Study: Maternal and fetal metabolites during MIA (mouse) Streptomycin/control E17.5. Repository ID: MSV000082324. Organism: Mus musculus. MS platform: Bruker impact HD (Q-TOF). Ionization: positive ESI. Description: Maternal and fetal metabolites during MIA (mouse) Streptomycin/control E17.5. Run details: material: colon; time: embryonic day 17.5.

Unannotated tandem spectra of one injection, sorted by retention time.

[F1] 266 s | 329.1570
mz,intensity
149.0603,12
155.1072,5
169.0989,7
169.9893,8
229.0433,6
229.9683,7
256.0707,5
258.0728,5
274.1333,5
284.1122,5
286.9705,5
291.1978,5
300.1726,6
303.0205,6
306.1464,7
327.1399,13
327.2135,5
329.1555,100

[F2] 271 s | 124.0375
mz,intensity
113.9656,34
121.0166,34
124.0389,100

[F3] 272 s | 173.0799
mz,intensity
75.0241,9
84.9607,13
86.9779,8
96.9381,9
122.0219,7
132.0052,19
137.0617,7
143.9984,6
148.9809,16
149.9459,9
150.0144,42
162.0113,7
165.0085,5
173.0781,100

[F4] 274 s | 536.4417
mz,intensity
120.0798,11
125.0846,11
129.1026,24
130.0485,17
132.1011,10
165.1401,11
167.0981,12
202.1273,16
211.1467,10
445.3446,13
472.2691,10
474.9684,11
497.2865,15
519.4297,13
522.5281,11
533.3536,12
534.4265,20
536.4403,100

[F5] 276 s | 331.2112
mz,intensity
107.0697,5
115.0397,4
149.0595,12
158.0203,3
184.0177,5
193.9947,4
200.0706,8
205.9456,5
241.9174,4
256.0323,5
271.1140,5
296.2456,4
300.0961,4
312.2613,4
321.1809,4
329.1543,4
329.1953,11
331.2110,100

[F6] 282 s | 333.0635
mz,intensity
107.0845,3
120.0832,3
123.0821,5
148.0780,3
149.0608,9
196.9515,3
207.7858,4
211.0086,3
252.1943,4
264.0794,4
287.0938,3
300.8622,4
313.1715,13
314.1615,5
317.1860,3
331.2130,7
331.2513,4
333.0618,100

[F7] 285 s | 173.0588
mz,intensity
84.9628,20
125.9884,16
131.0006,21
131.9267,24
132.0026,42
139.0694,16
149.0142,17
149.9403,18
149.9638,20
149.9918,31
150.0166,100
150.0499,10
151.0198,20
170.0658,23
173.0594,90

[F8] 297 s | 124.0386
mz,intensity
78.0346,18
80.0514,19
82.0147,12
100.0329,22
124.0390,100

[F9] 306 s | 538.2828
mz,intensity
148.0055,56
229.9170,6
397.0975,6
413.2729,11
453.9433,7
498.4814,7
502.2589,27
503.2655,11
507.4211,5
520.2702,16
521.8268,5
524.7195,5
535.3651,20
536.2249,7
536.2908,6
536.3565,7
536.4365,8
538.2772,100

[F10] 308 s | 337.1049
mz,intensity
95.0251,7
125.0265,8
127.0433,6
167.0218,7
168.9539,8
188.1256,8
203.0339,12
220.8533,7
243.7240,8
246.1750,7
246.9429,7
268.8822,6
305.6807,7
318.1421,6
324.0245,10
325.7662,8
326.6588,14
337.1084,100

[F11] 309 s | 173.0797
mz,intensity
84.9565,9
131.9274,7
132.0065,10
133.0144,11
143.9960,9
149.9430,18
150.0145,29
173.0808,100

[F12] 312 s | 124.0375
mz,intensity
80.0498,100

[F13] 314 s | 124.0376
mz,intensity
78.0322,27
81.0550,29
100.9432,16
113.9516,19
115.0299,23
124.0403,100

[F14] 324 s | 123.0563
mz,intensity
96.0444,4
113.1261,2
123.0563,100

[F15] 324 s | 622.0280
mz,intensity
129.0676,4
168.0016,5
261.1297,4
267.9419,4
413.9755,3
455.2525,8
475.9998,5
479.9739,4
491.2865,4
540.0081,4
584.2976,5
602.3200,5
605.5826,4
619.0672,5
619.3386,4
620.2960,7
620.3340,12
622.0309,100

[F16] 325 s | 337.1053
mz,intensity
112.0733,11
133.0625,12
137.0961,14
175.1508,30
189.1702,22
190.1344,15
190.1721,27
191.1147,13
211.0787,11
216.1526,15
258.0862,14
258.1982,16
262.0249,12
271.2100,12
278.9933,13
299.1994,11
335.2198,12
337.1065,100

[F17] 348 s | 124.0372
mz,intensity
93.0217,34
124.0392,100

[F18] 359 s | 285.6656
mz,intensity
154.1714,18
174.1541,18
184.0971,23
192.0897,29
199.0972,18
206.1152,53
215.1180,100
224.1273,47
225.1675,20
228.2480,19
233.1281,64
242.1354,68
251.1390,91
260.0664,27
260.1464,73
263.1609,24
272.1478,31
274.1575,35

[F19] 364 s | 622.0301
mz,intensity
242.9340,4
246.9243,4
247.9337,4
269.9367,3
281.1010,4
309.9464,4
329.9590,4
331.9529,3
351.9815,2
352.9561,4
373.2652,5
393.9689,3
413.9727,6
477.9807,6
497.3367,3
540.0046,11
582.3734,3
622.0283,100

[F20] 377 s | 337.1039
mz,intensity
80.9480,9
104.0185,10
117.0715,9
146.0965,9
181.0015,12
197.1014,12
246.2601,10
276.1693,7
279.0981,12
286.0480,8
288.8586,12
292.0901,12
305.8396,19
313.0731,8
313.1243,15
335.2167,27
335.2785,10
337.1048,100

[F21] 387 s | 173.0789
mz,intensity
84.9589,7
115.0381,11
133.0097,10
149.9429,7
150.0182,51
161.0907,14
162.0052,7
167.0214,7
173.0815,100

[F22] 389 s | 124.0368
mz,intensity
119.0198,100

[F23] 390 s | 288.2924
mz,intensity
85.0978,3
88.0773,9
106.0884,24
107.0944,4
119.0858,4
162.9624,5
204.1459,4
215.1205,4
224.1301,12
233.1328,4
240.0474,5
240.9926,5
251.0491,4
270.1246,4
270.1574,4
278.1394,9
284.2538,5
288.2911,100

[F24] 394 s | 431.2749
mz,intensity
119.0859,13
147.0686,11
159.1230,14
161.1362,11
184.9372,9
192.9915,13
228.0165,8
243.1112,12
252.0803,17
309.0815,12
320.0187,11
346.1413,10
353.9952,9
372.3424,10
380.8620,11
414.9515,9
429.2687,40
431.2780,100

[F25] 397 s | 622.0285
mz,intensity
204.9811,3
227.9320,3
245.9400,5
246.9311,4
305.1245,4
330.9579,4
340.1585,3
391.9843,4
393.9648,4
475.9962,9
477.9976,3
517.0493,4
527.1788,5
537.5714,3
539.9142,3
540.0092,10
558.0081,4
622.0267,100

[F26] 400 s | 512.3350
mz,intensity
86.0959,5
104.1067,17
125.0039,9
131.0875,5
160.1236,5
171.1362,6
184.0752,100
297.0838,6
332.1093,6
348.4196,6
381.0856,8
455.2084,7
460.0687,6
469.4989,9
488.1366,7
496.2520,6
510.4612,6
512.3410,54

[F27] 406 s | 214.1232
mz,intensity
113.9864,8
115.0547,7
130.0722,5
142.1284,13
143.9930,17
149.9375,9
151.9389,8
156.0878,8
162.0096,6
180.0196,7
186.1303,8
187.1118,8
192.9998,7
195.1354,4
198.0872,5
211.0077,8
214.1224,100

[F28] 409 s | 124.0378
mz,intensity
115.0280,100
124.0368,83

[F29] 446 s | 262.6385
mz,intensity
83.0836,47
91.0539,31
102.9740,42
113.1340,29
136.9298,42
142.0046,40
168.0348,51
171.1198,42
189.0456,47
190.9651,36
192.9552,33
198.9655,35
230.1364,45
237.9327,31
244.0220,33
244.1333,73
255.9439,27
261.1256,100

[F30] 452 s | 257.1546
mz,intensity
81.0691,14
92.0435,10
149.1340,18
171.0873,9
175.1471,18
191.1017,11
206.1033,15
216.1267,17
225.1317,100
230.1660,9
233.1297,16
234.1397,66
237.1456,15
245.1046,17
246.1497,49
247.1500,22
247.2899,9
255.1496,26
